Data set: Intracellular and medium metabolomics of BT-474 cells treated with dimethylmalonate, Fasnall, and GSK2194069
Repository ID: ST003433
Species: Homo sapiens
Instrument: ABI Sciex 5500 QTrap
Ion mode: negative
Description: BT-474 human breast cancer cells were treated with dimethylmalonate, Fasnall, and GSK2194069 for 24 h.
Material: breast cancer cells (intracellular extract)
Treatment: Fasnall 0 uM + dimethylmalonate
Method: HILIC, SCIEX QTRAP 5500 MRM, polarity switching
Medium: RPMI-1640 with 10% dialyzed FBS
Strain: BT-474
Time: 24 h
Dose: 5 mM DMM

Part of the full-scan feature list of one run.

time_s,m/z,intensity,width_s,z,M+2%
46,253.217,2.4e3,3,-,-
89,143.108,2.4e5,10,-,-
92,269.249,2.6e4,22,-,-
93,253.217,9.2e4,25,-,-
95,255.230,4.6e5,21,-,-
95,227.202,3.6e4,22,-,-
98,93.035,2.2e5,5,-,-
98,195.045,1.9e5,5,-,-
98,78.960,4.9e3,9,-,-
98,78.960,4.9e3,9,-,-
98,78.960,4.1e3,12,-,-
101,88.052,3.5e4,14,-,-
112,78.960,4.9e2,9,-,-
130,78.960,2.2e2,7,-,-
154,59.014,6.2e5,119,-,-
163,93.035,3.5e5,7,-,-
163,195.045,3.0e5,7,-,-
164,73.030,5.3e6,5,-,-
166,88.052,5.6e5,5,-,-
166,78.960,1.1e4,7,-,-
168,78.960,1.1e4,12,-,-
170,78.960,6.8e3,9,-,-
180,71.014,9.8e4,17,-,-
180,87.009,6.8e4,16,-,-
194,78.960,1.1e3,13,-,-
227,147.045,6.3e5,19,-,-
243,78.960,4.9e2,19,-,-
254,408.011,2.7e3,6,-,-
254,78.960,2.2e3,5,-,-
280,78.960,3.0e4,5,-,-
282,78.960,3.1e4,5,-,-
282,408.011,1.7e4,11,-,-
288,78.960,1.8e4,5,-,-
298,78.960,1.1e5,4,-,-
300,408.011,2.7e3,7,-,-
301,78.960,1.2e5,9,-,-
308,78.960,2.9e4,4,-,-
310,408.011,1.7e3,12,-,-
311,87.009,4.1e5,22,-,-
321,78.960,3.1e3,9,-,-
327,78.960,3.1e4,6,-,-
327,408.011,2.2e4,5,-,-
328,408.011,2.8e4,8,-,-
330,78.960,6.6e4,5,-,-
331,78.960,7.4e4,11,-,-
331,408.011,4.6e4,5,-,-
333,78.960,8.2e4,8,-,-
333,408.011,4.4e4,8,-,-
334,408.011,3.9e4,8,-,-
339,78.960,3.5e4,6,-,-
339,408.011,2.0e4,5,-,-
342,408.011,1.2e4,8,-,-
345,78.960,1.3e4,6,-,-
348,78.960,6.5e3,7,-,-
349,78.960,6.6e3,7,-,-
351,408.011,2.8e3,6,-,-
357,120.012,1.7e4,40,-,-
359,78.960,4.4e3,7,-,-
362,78.960,1.4e4,7,-,-
366,272.900,4.3e5,12,-,-
366,408.011,2.3e3,7,-,-
368,88.040,7.4e4,29,-,-
368,78.960,3.2e4,7,-,-
369,78.960,2.4e4,7,-,-
369,408.011,8.2e3,7,-,-
369,408.011,5.0e3,5,-,-
371,87.009,4.1e4,14,-,-
371,78.960,2.6e4,7,-,-
373,408.011,2.1e4,5,-,-
377,88.040,1.5e6,7,-,-
377,78.960,5.3e4,5,-,-
378,408.011,3.1e4,5,-,-
380,128.035,3.7e6,12,-,-
380,88.040,1.7e6,7,-,-
380,78.960,5.1e4,7,-,-
380,408.011,2.7e4,7,-,-
382,102.056,8.8e6,12,-,-
382,408.011,2.2e4,5,-,-
384,78.960,2.7e4,7,-,-
385,78.960,2.2e4,5,-,-
385,408.011,1.1e4,7,-,-
387,79.957,7.4e6,10,-,-
387,408.011,8.2e3,7,-,-
389,78.960,8.2e3,5,-,-
394,87.009,2.1e4,16,-,-
394,78.960,4.0e3,14,-,-
394,408.011,2.7e3,7,-,-
394,78.960,1.8e3,14,-,-
396,88.040,2.8e6,9,-,-
396,115.004,6.9e5,9,-,-
399,88.040,2.0e6,14,-,-
399,115.004,5.3e5,9,-,-
399,78.960,2.4e3,9,-,-
407,78.960,2.4e3,15,-,-
408,73.033,1.1e6,13,-,-
408,99.009,1.4e5,13,-,-
421,78.960,2.0e3,9,-,-
425,102.056,5.4e4,11,-,-
425,78.960,2.0e3,6,-,-
426,120.012,2.1e4,18,-,-
428,78.960,3.8e3,7,-,-
428,408.011,1.9e3,18,-,-
430,120.012,1.8e4,7,-,-
430,74.007,5.7e3,17,-,-
436,78.960,2.6e3,20,-,-
438,115.004,1.2e6,8,-,-
442,71.014,9.0e5,10,-,-
445,71.014,8.8e5,12,-,-
447,115.004,2.2e6,8,-,-
452,408.011,1.8e3,8,-,-
466,408.011,4.4e3,10,-,-
470,408.011,6.8e3,9,-,-
470,426.020,3.5e3,13,-,-
475,408.011,2.5e3,21,-,-
482,408.011,1.0e3,8,-,-
497,71.014,8.6e3,18,-,-
526,111.009,3.8e6,24,-,-
526,173.009,3.7e5,29,-,-
776,131.083,1.6e6,19,-,-
776,156.078,1.0e5,19,-,-
